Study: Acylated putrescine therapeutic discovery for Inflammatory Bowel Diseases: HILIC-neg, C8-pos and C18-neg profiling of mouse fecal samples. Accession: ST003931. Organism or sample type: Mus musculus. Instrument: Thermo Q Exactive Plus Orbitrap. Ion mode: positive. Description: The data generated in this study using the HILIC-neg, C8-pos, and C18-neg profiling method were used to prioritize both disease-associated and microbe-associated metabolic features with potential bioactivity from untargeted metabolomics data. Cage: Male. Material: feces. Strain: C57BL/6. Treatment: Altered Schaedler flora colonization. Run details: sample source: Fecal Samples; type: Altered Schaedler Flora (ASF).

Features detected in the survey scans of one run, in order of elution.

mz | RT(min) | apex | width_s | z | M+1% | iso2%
446.261 | 0.70 | 2.3e5 | 2 | - | - | -
226.144 | 0.70 | 2.3e5 | 4 | - | - | -
274.238 | 0.70 | 1.1e6 | 3 | - | - | -
323.170 | 0.70 | 1.0e6 | 3 | - | - | -
247.129 | 0.70 | 8.1e5 | 3 | - | - | -
477.271 | 0.70 | 7.7e5 | 3 | - | - | -
529.295 | 0.70 | 7.3e5 | 3 | 1 | 30 | -
350.208 | 0.70 | 7.2e5 | 4 | - | - | -
535.276 | 0.70 | 6.8e5 | 3 | - | - | -
354.203 | 0.70 | 6.6e5 | 5 | - | - | -
435.165 | 0.70 | 6.6e5 | 3 | - | - | -
689.300 | 0.70 | 6.1e5 | 3 | - | - | -
276.144 | 0.70 | 6.1e5 | 4 | - | - | -
410.175 | 0.70 | 5.8e5 | 3 | - | - | -
453.344 | 0.70 | 5.7e5 | 3 | - | - | -
295.166 | 0.70 | 5.6e5 | 5 | - | - | -
391.208 | 0.70 | 4.9e5 | 3 | - | - | -
343.162 | 0.70 | 4.9e5 | 4 | - | - | -
384.223 | 0.70 | 4.9e5 | 3 | - | - | -
380.192 | 0.70 | 4.8e5 | 3 | - | - | -
244.118 | 0.70 | 4.7e5 | 3 | - | - | -
879.383 | 0.70 | 4.5e5 | 3 | - | - | -
328.139 | 0.70 | 4.4e5 | 3 | - | - | -
410.239 | 0.70 | 4.3e5 | 3 | - | - | -
337.176 | 0.70 | 4.3e5 | 4 | - | - | -
351.155 | 0.70 | 4.1e5 | 4 | - | - | -
395.203 | 0.70 | 4.0e5 | 4 | - | - | -
611.315 | 0.70 | 3.9e5 | 3 | - | - | -
309.145 | 0.70 | 3.9e5 | 5 | - | - | -
608.386 | 0.70 | 3.8e5 | 3 | - | - | -
596.256 | 0.70 | 3.7e5 | 3 | - | - | -
427.219 | 0.70 | 3.7e5 | 3 | - | - | -
584.309 | 0.70 | 3.7e5 | 3 | - | - | -
300.144 | 0.70 | 3.6e5 | 9 | - | - | -
325.176 | 0.70 | 3.5e5 | 4 | - | - | -
382.198 | 0.70 | 3.5e5 | 2 | - | - | -
598.335 | 0.70 | 3.5e5 | 4 | - | - | -
336.202 | 0.70 | 3.4e5 | 3 | - | - | -
265.144 | 0.70 | 3.4e5 | 4 | - | - | -
342.213 | 0.70 | 3.4e5 | 3 | - | - | -
419.192 | 0.70 | 3.4e5 | 4 | - | - | -
287.160 | 0.70 | 3.3e5 | 3 | - | - | -
585.314 | 0.70 | 3.3e5 | 4 | - | - | -
649.277 | 0.70 | 3.2e5 | 2 | - | - | -
338.124 | 0.70 | 3.2e5 | 4 | - | - | -
387.189 | 0.70 | 3.2e5 | 5 | - | - | -
228.069 | 0.70 | 3.2e5 | 3 | - | - | -
462.221 | 0.70 | 3.2e5 | 3 | - | - | -
381.213 | 0.70 | 3.2e5 | 4 | - | - | -
320.161 | 0.70 | 3.1e5 | 3 | - | - | -
342.166 | 0.70 | 3.1e5 | 3 | - | - | -
280.139 | 0.70 | 2.9e5 | 5 | - | - | -
417.200 | 0.70 | 2.8e5 | 4 | - | - | -
263.103 | 0.70 | 2.8e5 | 4 | - | - | -
601.248 | 0.70 | 2.8e5 | 3 | - | - | -
367.186 | 0.70 | 2.7e5 | 4 | - | - | -
517.226 | 0.70 | 2.7e5 | 2 | - | - | -
346.187 | 0.70 | 2.7e5 | 3 | - | - | -
474.292 | 0.70 | 2.6e5 | 3 | - | - | -
347.160 | 0.70 | 2.5e5 | 5 | - | - | -
341.208 | 0.70 | 2.5e5 | 1 | - | - | -
244.155 | 0.70 | 2.5e5 | 3 | - | - | -
400.221 | 0.70 | 2.4e5 | 4 | - | - | -
314.171 | 0.70 | 2.4e5 | 3 | - | - | -
238.075 | 0.70 | 2.3e5 | 2 | - | - | -
488.253 | 0.71 | 1.2e6 | 4 | - | - | -
567.288 | 0.71 | 9.2e5 | 3 | 2 | 57 | -
512.271 | 0.71 | 8.8e5 | 3 | - | - | -
459.239 | 0.71 | 8.4e5 | 3 | 2 | 53 | -
447.237 | 0.71 | 5.7e5 | 4 | - | - | -
428.251 | 0.71 | 5.6e5 | 3 | - | - | -
229.105 | 0.71 | 5.0e5 | 5 | - | - | -
288.254 | 0.71 | 5.0e5 | 3 | - | - | -
514.285 | 0.71 | 4.9e5 | 2 | - | - | -
568.314 | 0.71 | 4.4e5 | 3 | - | - | -
366.213 | 0.71 | 4.3e5 | 3 | - | - | -
538.283 | 0.71 | 4.2e5 | 3 | - | - | -
540.328 | 0.71 | 4.0e5 | 4 | - | - | -
249.112 | 0.71 | 3.9e5 | 6 | - | - | -
592.299 | 0.71 | 3.9e5 | 3 | - | - | -
280.118 | 0.71 | 3.9e5 | 4 | - | - | -
344.182 | 0.71 | 3.8e5 | 4 | - | - | -
350.171 | 0.71 | 3.8e5 | 3 | - | - | -
444.281 | 0.71 | 3.7e5 | 3 | - | - | -
376.223 | 0.71 | 3.7e5 | 4 | - | - | -
586.344 | 0.71 | 3.7e5 | 3 | - | - | -
349.140 | 0.71 | 3.6e5 | 4 | - | - | -
393.224 | 0.71 | 3.6e5 | 4 | - | - | -
448.220 | 0.71 | 3.6e5 | 2 | - | - | -
597.291 | 0.71 | 3.6e5 | 3 | - | - | -
439.186 | 0.71 | 3.5e5 | 4 | - | - | -
421.209 | 0.71 | 3.4e5 | 4 | - | - | -
341.154 | 0.71 | 3.4e5 | 3 | - | - | -
772.397 | 0.71 | 3.3e5 | 3 | - | - | -
321.144 | 0.71 | 3.3e5 | 5 | - | - | -
502.323 | 0.71 | 3.3e5 | 3 | - | - | -
316.176 | 0.71 | 3.3e5 | 2 | - | - | -
337.213 | 0.71 | 3.2e5 | 3 | - | - | -
274.165 | 0.71 | 3.1e5 | 5 | - | - | -
358.228 | 0.71 | 3.0e5 | 3 | - | - | -
466.230 | 0.71 | 2.8e5 | 3 | - | - | -
342.202 | 0.71 | 2.8e5 | 5 | - | - | -
231.046 | 0.71 | 2.7e5 | 6 | - | - | -
457.196 | 0.71 | 2.7e5 | 5 | - | - | -
346.177 | 0.71 | 2.7e5 | 5 | - | - | -
346.213 | 0.71 | 2.7e5 | 4 | - | - | -
308.161 | 0.71 | 2.6e5 | 2 | - | - | -
417.155 | 0.71 | 2.6e5 | 2 | - | - | -
321.182 | 0.71 | 2.6e5 | 3 | - | - | -
348.192 | 0.71 | 2.5e5 | 5 | - | - | -
316.187 | 0.71 | 2.5e5 | 3 | - | - | -
434.177 | 0.71 | 2.3e5 | 2 | - | - | -
305.150 | 0.71 | 2.3e5 | 5 | - | - | -
385.147 | 0.71 | 9.0e5 | 5 | - | - | -
571.275 | 0.71 | 7.1e5 | 3 | 1 | 50 | -
239.139 | 0.71 | 6.9e5 | 4 | - | - | -
563.323 | 0.71 | 6.4e5 | 3 | - | - | -
511.255 | 0.71 | 5.4e5 | 4 | - | - | -
414.270 | 0.71 | 5.3e5 | 3 | - | - | -
458.297 | 0.71 | 5.2e5 | 3 | - | - | -
401.160 | 0.71 | 4.9e5 | 3 | - | - | -
662.309 | 0.71 | 3.5e5 | 3 | - | - | -
376.186 | 0.71 | 3.2e5 | 4 | - | - | -
338.171 | 0.71 | 3.2e5 | 4 | - | - | -
310.129 | 0.71 | 2.5e5 | 3 | - | - | -
305.111 | 0.71 | 2.3e5 | 3 | - | - | -
432.157 | 0.71 | 2.3e5 | 2 | - | - | -
558.283 | 0.72 | 6.6e5 | 3 | 2 | 57 | -
290.160 | 0.72 | 6.2e5 | 4 | - | - | -
340.197 | 0.72 | 4.2e5 | 3 | - | - | -
303.155 | 0.72 | 3.9e5 | 11 | - | - | -
600.293 | 0.72 | 3.9e5 | 4 | - | - | -
585.292 | 0.72 | 3.7e5 | 5 | - | - | -
392.218 | 0.72 | 3.5e5 | 5 | - | - | -
516.338 | 0.72 | 3.0e5 | 3 | - | - | -
266.124 | 0.72 | 2.8e5 | 6 | - | - | -
442.265 | 0.72 | 2.7e5 | 3 | - | - | -
404.218 | 0.72 | 2.7e5 | 5 | - | - | -
390.213 | 0.72 | 2.7e5 | 4 | - | - | -
496.274 | 0.72 | 2.6e5 | 3 | - | - | -
547.313 | 0.72 | 2.6e5 | 3 | - | - | -
273.124 | 0.72 | 1.4e6 | 4 | 1 | 25 | -
555.280 | 0.72 | 5.8e5 | 4 | - | - | -
472.313 | 0.72 | 4.2e5 | 2 | - | - | -
240.069 | 0.72 | 3.8e5 | 3 | - | - | -
651.362 | 0.72 | 3.7e5 | 3 | - | - | -
591.302 | 0.72 | 3.4e5 | 4 | - | - | -
601.289 | 0.72 | 3.0e5 | 2 | - | - | -
355.187 | 0.72 | 3.0e5 | 4 | - | - | -
400.270 | 0.72 | 2.8e5 | 3 | - | - | -
283.116 | 0.72 | 2.7e5 | 3 | - | - | -
265.118 | 0.72 | 2.5e5 | 4 | - | - | -
499.255 | 0.73 | 9.0e5 | 5 | 1 | 29 | -
433.207 | 0.73 | 8.7e5 | 4 | 1 | 21 | -
287.147 | 0.73 | 8.1e5 | 3 | - | - | -
661.306 | 0.73 | 7.7e5 | 4 | - | - | -
671.289 | 0.73 | 7.0e5 | 3 | 1 | 37 | -
882.434 | 0.73 | 6.5e5 | 3 | 1 | 52 | -
370.244 | 0.73 | 5.1e5 | 3 | - | - | -
227.128 | 0.73 | 4.4e5 | 4 | - | - | -
564.302 | 0.73 | 3.2e5 | 2 | - | - | -
318.191 | 0.73 | 2.9e5 | 4 | - | - | -
309.191 | 0.73 | 2.7e5 | 3 | - | - | -
437.096 | 0.73 | 2.4e5 | 3 | - | - | -
643.296 | 0.73 | 7.7e5 | 3 | 1 | 43 | -
242.100 | 0.73 | 6.0e5 | 6 | - | - | -
491.262 | 0.73 | 5.5e5 | 3 | - | - | -
489.308 | 0.73 | 4.8e5 | 3 | - | - | -
428.286 | 0.73 | 4.3e5 | 3 | - | - | -
412.236 | 0.73 | 4.2e5 | 3 | - | - | -
265.165 | 0.73 | 6.1e5 | 4 | - | - | -
271.115 | 0.73 | 2.5e5 | 4 | - | - | -
530.354 | 0.73 | 2.4e5 | 2 | - | - | -
345.189 | 0.74 | 6.0e5 | 3 | - | - | -
603.303 | 0.74 | 4.4e5 | 3 | - | - | -
625.285 | 0.74 | 2.8e5 | 3 | - | - | -
367.210 | 0.74 | 2.8e5 | 3 | - | - | -
527.248 | 0.74 | 2.7e5 | 2 | - | - | -
384.259 | 0.74 | 2.3e5 | 3 | - | - | -
244.191 | 0.74 | 2.9e5 | 3 | - | - | -
465.190 | 0.74 | 2.9e5 | 5 | - | - | -
486.328 | 0.74 | 2.9e5 | 2 | - | - | -
267.121 | 0.74 | 2.4e5 | 4 | - | - | -
251.185 | 0.75 | 3.2e5 | 4 | - | - | -
238.141 | 0.75 | 2.5e5 | 2 | - | - | -
323.207 | 0.75 | 1.2e6 | 3 | 1 | 13 | -
340.233 | 0.75 | 6.2e5 | 3 | - | - | -
251.125 | 0.75 | 3.7e5 | 6 | - | - | -
398.275 | 0.76 | 7.2e5 | 3 | - | - | -
437.127 | 0.76 | 2.5e5 | 5 | - | - | -
381.249 | 0.76 | 2.3e5 | 3 | - | - | -
433.174 | 0.76 | 1.3e6 | 8 | 1 | 22 | -
244.079 | 0.76 | 5.2e5 | 5 | - | - | -
527.159 | 0.76 | 2.6e5 | 5 | - | - | -
295.105 | 0.77 | 2.9e5 | 6 | - | - | -
311.121 | 0.77 | 6.2e5 | 6 | 1 | 15 | -
327.116 | 0.77 | 2.6e5 | 6 | - | - | -
460.221 | 0.78 | 6.4e5 | 6 | 1 | 28 | -
494.284 | 2.24 | 9.7e5 | 11 | 1 | 16 | -
252.045 | 2.24 | 3.7e5 | 130 | - | - | -
